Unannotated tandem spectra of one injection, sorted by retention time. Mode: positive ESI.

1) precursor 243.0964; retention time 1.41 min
m/z (Th)    I(rel) [%]
72.0818     3
85.0293     3
148.0186    4
170.0336    5
191.0391    6
200.0447    10
203.0529    100
204.0564    6
243.0954    32

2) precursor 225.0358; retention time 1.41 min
m/z (Th)    I(rel) [%]
90.9775     65
104.9930    100
116.9927    20
135.0032    11
158.9643    6
165.0135    4
186.0470    5
200.9730    4

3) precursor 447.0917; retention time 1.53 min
m/z (Th)    I(rel) [%]
121.0653    15
138.0918    7
151.0728    4
165.0552    3
182.0816    4
231.0477    100
231.0849    5
232.0513    10
238.0369    3
239.0332    12
250.9699    4
257.0439    6
447.0910    5

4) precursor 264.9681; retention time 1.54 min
m/z (Th)    I(rel) [%]
57.0346     4
61.0117     19
89.0241     5
142.9507    6
145.0499    4
150.9514    3
176.9698    11
186.9404    3
197.0924    5
202.9693    4
203.9688    8
204.9650    100
205.9655    11
206.9622    8
247.0814    5

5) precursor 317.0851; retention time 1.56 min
m/z (Th)    I(rel) [%]
61.0117     1
86.0972     1
105.0378    1
115.0371    1
151.0727    2
157.0111    4
157.0481    1
162.9740    4
166.9958    3
178.9655    2
180.9844    4
183.0274    1
185.0062    3
185.0418    2
194.9908    2
197.0426    2
203.0530    3
206.1027    1
243.0486    4
255.0475    1
257.0628    2
259.0424    2
273.0587    1
273.0933    1
289.0000    1
301.0532    4
301.0894    3
317.0845    100

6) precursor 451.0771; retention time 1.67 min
m/z (Th)    I(rel) [%]
72.0820     3
79.0223     9
86.0975     11
105.0379    6
131.0021    19
149.0124    51
151.0729    6
167.0229    15
173.0926    5
175.0288    8
215.1392    10
223.0490    100
224.0528    3
231.0169    13
233.0331    3
237.0852    10
245.0340    6
249.0282    56
250.0314    3
259.0128    22
263.0439    15
265.0243    7
267.0384    5
277.0240    57
277.0598    16
351.0619    6
433.0896    13
449.1210    12

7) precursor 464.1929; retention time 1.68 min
m/z (Th)    I(rel) [%]
86.0607     4
86.0971     14
105.0376    16
119.0526    3
149.0121    10
151.0389    5
189.0912    5
202.0717    7
215.1390    7
221.1174    100
222.1214    16
223.0493    10
229.0381    4
243.0843    7
245.0330    13
245.1497    4
249.0280    7
256.1157    3
261.0403    8
263.0440    27
273.0275    28
277.0234    9
277.1427    9
291.0394    24
318.1299    10
404.1707    4
446.1796    11
447.1095    8

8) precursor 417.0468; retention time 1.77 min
m/z (Th)    I(rel) [%]
79.0221     4
101.0604    4
127.0392    4
139.0004    6
149.9438    6
150.9511    9
151.9596    5
157.0111    100
165.9384    15
167.9541    17
168.9627    5
180.9617    5
183.9487    11
185.9648    31
193.0118    4
201.0759    4
205.9693    3
211.9807    4
223.9801    27
239.0166    76
240.0199    6
257.0268    16
264.9818    4
267.9704    8
299.0201    4
317.0305    15
345.0797    9
345.1190    10

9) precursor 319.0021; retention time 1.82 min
m/z (Th)    I(rel) [%]
84.9604     9
100.0765    4
105.0375    6
117.0551    4
140.9957    4
157.0108    5
159.0068    53
159.0764    5
162.9737    50
180.9845    95
181.9875    4
182.9794    4
185.0430    5
195.0071    15
195.0632    4
198.9951    10
213.0175    35
219.0099    7
227.0528    8
240.9891    5
241.0120    100
242.0147    7
255.0836    8
259.0221    4
301.0528    19
301.0895    4
317.0839    21
317.1207    14

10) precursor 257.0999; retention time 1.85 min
m/z (Th)    I(rel) [%]
70.0661     6
81.0344     3
134.9565    31
150.9512    24
152.9513    13
152.9665    24
154.9672    18
161.0710    25
166.0863    3
168.9617    10
170.9621    5
177.9490    3
178.9462    78
179.9478    5
180.9456    7
182.9447    9
184.0971    12
195.9602    5
196.9568    100
197.9581    6
198.9568    20
212.0916    3
212.9541    8
230.9646    3
257.0994    16

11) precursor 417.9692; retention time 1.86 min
m/z (Th)    I(rel) [%]
139.0003    9
149.9437    6
150.9513    9
152.9659    4
157.0111    83
159.0065    5
165.9382    19
167.9540    28
168.9599    4
180.9613    4
183.9492    12
185.9648    38
205.9699    8
207.9667    5
211.9610    5
223.9800    41
233.9630    4
239.0165    100
240.0199    10
241.0130    7
257.0273    20
267.9696    20
285.9801    6
299.0200    6
317.0306    17
339.0349    6
345.0764    11
345.1161    9

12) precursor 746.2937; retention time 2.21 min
m/z (Th)    I(rel) [%]
203.0334    3
437.1965    3
669.2397    18
670.2552    4
687.2537    100
688.2573    51
689.2574    7
728.2747    6
746.2913    52

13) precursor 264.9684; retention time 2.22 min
m/z (Th)    I(rel) [%]
61.0117     12
70.0661     7
85.0656     3
113.0601    38
119.0529    25
131.0708    5
137.0634    6
142.9506    7
144.9476    3
162.0550    5
176.9697    7
186.9406    7
188.9370    3
201.0760    23
202.9695    4
203.9687    8
204.9651    100
205.9657    13
206.9621    8
229.0706    10
236.9730    3
247.0811    6
264.9679    6

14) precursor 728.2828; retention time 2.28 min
m/z (Th)    I(rel) [%]
230.9802    3
669.2439    100
670.2463    44
671.2516    11
728.2791    33

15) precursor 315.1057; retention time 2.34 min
m/z (Th)    I(rel) [%]
73.0659     2
101.0604    2
115.0371    2
117.0551    2
174.9912    3
195.0631    2
197.1293    1
215.0529    18
216.0564    2
225.1241    2
243.0476    49
244.0513    5
315.1057    100

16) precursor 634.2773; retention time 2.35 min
m/z (Th)    I(rel) [%]
295.1159    4
315.1051    11
575.2397    100
576.2448    36
634.2780    24

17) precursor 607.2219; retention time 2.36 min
m/z (Th)    I(rel) [%]
215.0525    4
243.0478    11
295.1154    7
315.1054    100
316.1094    12
343.0819    3

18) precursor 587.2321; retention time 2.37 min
m/z (Th)    I(rel) [%]
295.1155    100
296.1188    16
315.1054    11

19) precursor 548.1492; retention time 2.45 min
m/z (Th)    I(rel) [%]
117.0546    5
150.9513    38
165.9388    14
168.9620    20
177.9750    8
183.9493    10
223.0086    6
227.1390    21
233.9640    8
250.9670    20
268.9774    7
298.0613    7
299.0692    17
315.1054    8
316.0721    100
317.0751    20
326.0925    7

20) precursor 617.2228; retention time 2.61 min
m/z (Th)    I(rel) [%]
98.9763     8
181.0859    6
191.0226    17
205.0391    7
213.0435    17
215.0228    39
227.1395    9
231.0538    39
233.0328    100
251.0435    67
261.1229    23
267.0902    8
273.0554    9
275.0446    65
287.0813    39
293.0547    19
295.1148    24
305.0909    7
311.0807    23
313.0563    6
315.1049    8
329.0906    50
331.0695    21
347.1007    29
349.0802    25
373.0800    30
391.0888    25
557.2292    8

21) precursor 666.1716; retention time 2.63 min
m/z (Th)    I(rel) [%]
176.0140    7
205.0161    6
217.9879    6
228.0444    18
239.0750    7
244.0747    11
247.0490    15
258.0549    12
261.1223    7
262.0862    100
263.0882    11
265.0595    6
272.0709    38
283.0652    12
285.0430    6
288.0638    6
298.0502    25
316.0599    18
317.0594    12
333.0526    12
334.0709    14
375.0635    6
429.1082    25
430.1082    5
431.0892    16
607.2291    38
608.2197    27
664.2179    19

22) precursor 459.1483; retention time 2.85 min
m/z (Th)    I(rel) [%]
86.0971     4
101.0605    7
115.0757    5
132.1025    4
197.1290    12
215.0500    8
223.0574    14
241.0683    100
241.1032    11
242.0716    11
243.1343    5
261.0254    5
261.0563    6
284.0083    4
343.0602    3

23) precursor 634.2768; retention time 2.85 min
m/z (Th)    I(rel) [%]
329.1205    10
573.2173    3
575.2390    100
575.3309    4
576.2416    36
577.2386    3
634.2747    34

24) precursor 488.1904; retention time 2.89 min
m/z (Th)    I(rel) [%]
79.0220     3
90.9486     4
101.0605    5
115.0757    6
117.0549    4
121.0652    4
174.0339    5
185.0122    4
200.0143    3
203.0228    19
215.1407    4
218.0238    15
255.0836    28
257.0996    4
271.0490    39
274.0122    5
275.0434    4
283.1305    12
289.0266    4
289.0595    100
290.0630    6
301.1410    22
369.1297    11
470.1787    6
486.1727    11
488.1923    76

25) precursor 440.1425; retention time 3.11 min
m/z (Th)    I(rel) [%]
115.0759    5
250.0471    5
261.1228    4
303.0743    33
304.0793    7
333.0533    26
334.0560    7
336.0503    4
362.1111    100
363.1165    21
423.1231    4
440.1391    25

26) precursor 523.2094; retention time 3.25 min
m/z (Th)    I(rel) [%]
143.0708    18
241.0950    3
392.1481    3
420.1798    4
422.1581    4
464.1704    100
465.1739    36
466.1772    3
523.2056    9

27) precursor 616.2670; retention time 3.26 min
m/z (Th)    I(rel) [%]
557.2286    100
558.2301    43
559.2378    13
616.2682    35

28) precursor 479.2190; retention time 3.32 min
m/z (Th)    I(rel) [%]
378.1692    4
420.1804    100
421.1838    30
422.1862    5
479.2154    12

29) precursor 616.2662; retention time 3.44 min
m/z (Th)    I(rel) [%]
309.1319    8
557.2286    100
558.2337    40
559.2411    16
616.2628    31

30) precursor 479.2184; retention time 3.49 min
m/z (Th)    I(rel) [%]
334.1440    3
348.1591    4
378.1703    3
420.1805    100
421.1838    30
422.1866    4
479.2180    12

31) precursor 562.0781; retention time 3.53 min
m/z (Th)    I(rel) [%]
115.0755    6
121.0653    91
122.0686    6
192.9951    11
195.9821    6
207.9823    9
209.0112    4
211.0057    57
212.0122    11
220.0187    9
221.9977    17
225.9924    21
237.0210    26
252.0073    4
254.0235    4
255.0315    8
264.0078    14
282.0188    100
283.0211    15
309.0055    23
310.0135    38
311.0161    6
312.0451    9
313.0519    10
326.0089    8
545.1904    5
546.1761    10
560.2388    9

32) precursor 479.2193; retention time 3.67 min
m/z (Th)    I(rel) [%]
115.0758    4
195.0998    4
241.1410    4
348.1598    3
420.1807    100
421.1842    31
422.1873    4
479.2135    12

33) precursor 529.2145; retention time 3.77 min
m/z (Th)    I(rel) [%]
70.0662     4
86.0972     5
115.0758    3
121.0655    3
193.1338    9
208.0577    3
211.1444    25
227.0259    3
247.0361    5
309.0918    4
311.0894    4
319.0230    4
336.0918    4
337.0875    76
338.0901    15
339.0857    4
367.0422    5
369.1286    3
500.2209    12
501.2192    100
502.2207    32
503.2177    11
512.1883    4
529.2125    5

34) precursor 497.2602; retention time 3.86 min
m/z (Th)    I(rel) [%]
70.0662     43
86.0972     4
101.0606    5
115.0758    11
121.0652    10
127.0873    4
155.0815    18
168.9977    16
187.0084    30
215.1398    31
221.0285    4
223.0450    31
224.0456    4
237.0424    4
239.0394    55
239.0608    5
240.0404    11
241.0552    100
242.0568    16
265.0919    18
272.1614    5
283.1017    45
284.1023    8
293.0871    23
294.0871    4
295.1014    5
311.0970    9
337.1493    14

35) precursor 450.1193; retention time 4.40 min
m/z (Th)    I(rel) [%]
73.0659     3
101.0603    5
120.0815    3
121.0653    3
135.0809    3
150.0553    100
151.0591    8
163.0758    9
170.0448    4
181.0867    6
227.1073    7
241.1217    5
255.1021    14
256.1047    5
287.1288    4
350.1390    19
405.0559    9
450.1161    9

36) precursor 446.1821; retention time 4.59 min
m/z (Th)    I(rel) [%]
72.0818     36
137.0600    24
167.0704    6
170.0448    12
179.0706    7
199.1123    6
227.1067    14
243.1015    8
250.1438    100
251.1470    19
253.0862    12
255.1016    18
261.1485    7
267.1703    99
268.1734    19
271.0961    12
332.1285    7
348.1235    4
350.1389    12
352.1562    9
362.1399    4
367.1541    10
368.1521    9
370.1649    4
378.1334    12
380.1499    10
396.1433    8
398.1604    7

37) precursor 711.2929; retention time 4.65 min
m/z (Th)    I(rel) [%]
84.0818     1
189.0968    1
207.1028    1
350.1344    1
547.2065    4
711.2913    100

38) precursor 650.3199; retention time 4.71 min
m/z (Th)    I(rel) [%]
84.0816     31
112.0761    41
120.0811    4
140.0710    100
141.0748    8
144.1022    3
231.1494    17
255.1703    8
259.1441    48
260.1475    9
283.1649    10
392.1814    8
503.2505    9
504.2511    4

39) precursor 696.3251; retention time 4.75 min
m/z (Th)    I(rel) [%]
84.0816     41
112.0761    49
140.0710    100
141.0745    8
144.1022    3
186.1126    4
204.0760    10
231.1490    20
255.1709    6
259.1441    52
260.1481    9
267.0974    6
357.1883    7
549.2548    3

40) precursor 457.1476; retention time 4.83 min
m/z (Th)    I(rel) [%]
86.0973     3
117.0553    4
187.0737    3
217.0499    4
331.0793    100
331.1157    12
332.0828    18
457.1465    18

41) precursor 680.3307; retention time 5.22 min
m/z (Th)    I(rel) [%]
84.0816     100
85.0849     5
120.0813    4
140.0708    3
146.0603    30
147.0637    3
173.0711    4
174.0550    15
175.0869    6
183.0558    27
199.1093    7
201.0666    14
255.1705    15
265.1550    7
275.1171    5
293.1498    96
294.1532    16
310.1759    10
348.1349    47
349.1437    16
366.1450    54
367.1465    12
501.2325    3
505.2187    5
537.2336    4

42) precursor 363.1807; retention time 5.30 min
m/z (Th)    I(rel) [%]
101.0605    4
109.0289    9
121.0652    3
129.0551    4
135.0808    5
136.0889    5
139.0758    21
144.0659    5
163.0755    6
164.0834    44
165.0912    100
166.0949    10
181.0863    19
182.0931    6
183.1021    5
291.0506    8
301.1436    10
304.0977    3
315.0505    9

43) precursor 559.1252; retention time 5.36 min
m/z (Th)    I(rel) [%]
151.0392    100
152.0425    10
177.0186    10
217.0495    6
283.0613    3
295.0596    3
323.0549    4
325.0704    9
351.0505    7
365.0656    19
366.0697    6
391.0804    4
407.0773    15
408.0776    4

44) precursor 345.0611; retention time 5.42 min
m/z (Th)    I(rel) [%]
109.0290    4
257.1538    11
281.0810    15
282.0845    6
299.1644    33
300.1677    8
303.0503    100
304.0536    18
325.0711    6
345.0607    62

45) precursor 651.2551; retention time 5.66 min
m/z (Th)    I(rel) [%]
201.0445    3
219.0546    8
237.0644    5
243.0536    7
261.0646    40
279.0753    100
280.0784    11
297.0853    10
303.0755    89
304.0778    10
315.0757    7
321.0858    27
322.0887    5
387.1338    7
405.1430    5
429.1407    7
447.1543    30
448.1589    7

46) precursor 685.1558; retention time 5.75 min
m/z (Th)    I(rel) [%]
277.1521    5
297.0759    5
325.0710    44
326.0740    9
343.0815    100
344.0850    21
425.1790    4
428.1576    5
463.2314    46
464.2329    5
481.2419    15
482.2473    3
509.2371    4
526.2376    5

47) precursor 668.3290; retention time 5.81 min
m/z (Th)    I(rel) [%]
84.0816     100
85.0849     21
112.0761    21
120.0814    3
130.0657    4
140.0709    36
141.0738    4
144.1023    4
151.0390    3
217.0492    3
231.1498    5
255.1701    6
256.1737    3
259.1442    17
260.1463    4
282.1573    3
283.1640    5
296.1027    6
324.0983    3

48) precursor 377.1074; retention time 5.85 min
m/z (Th)    I(rel) [%]
105.0706    100
106.0739    8
179.0382    6
197.0490    3
223.0644    6
277.0385    4
295.0493    22

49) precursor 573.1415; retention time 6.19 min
m/z (Th)    I(rel) [%]
147.0443    13
151.0392    10
231.0654    100
232.0687    15
319.1519    5

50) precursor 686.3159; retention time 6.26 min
m/z (Th)    I(rel) [%]
84.0816     4
212.0898    4
238.1206    5
253.1313    23
254.1373    10
281.1258    11
381.1900    9
396.1537    5
412.1716    32
413.1745    6
424.2207    100
425.1783    68
425.2256    20
426.1822    18
439.1954    7
467.2267    23
468.2270    6
469.2375    5
470.2269    29
471.2281    5
497.2367    7
510.2481    51
511.2515    17
526.2396    23
527.2403    5
552.2913    8
656.3019    11
657.3050    6

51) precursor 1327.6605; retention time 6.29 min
m/z (Th)    I(rel) [%]
112.0761    44
120.0810    7
140.0710    80
141.0746    4
143.0732    9
231.1492    20
255.1703    4
259.1441    100
260.1476    14
282.1573    7
283.1648    7
285.1596    9
300.1940    7
326.2072    6
430.2337    13
442.2566    5
447.2606    4
473.2741    6
504.2565    6

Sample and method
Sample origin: Fusarium fujikuroi
Mass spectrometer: Q Exactive
Treatment: unconditioned medium control
Material: culture extract
Medium: low-nitrogen ICI medium (6 mM NH4NO3)
Study: Fusarium
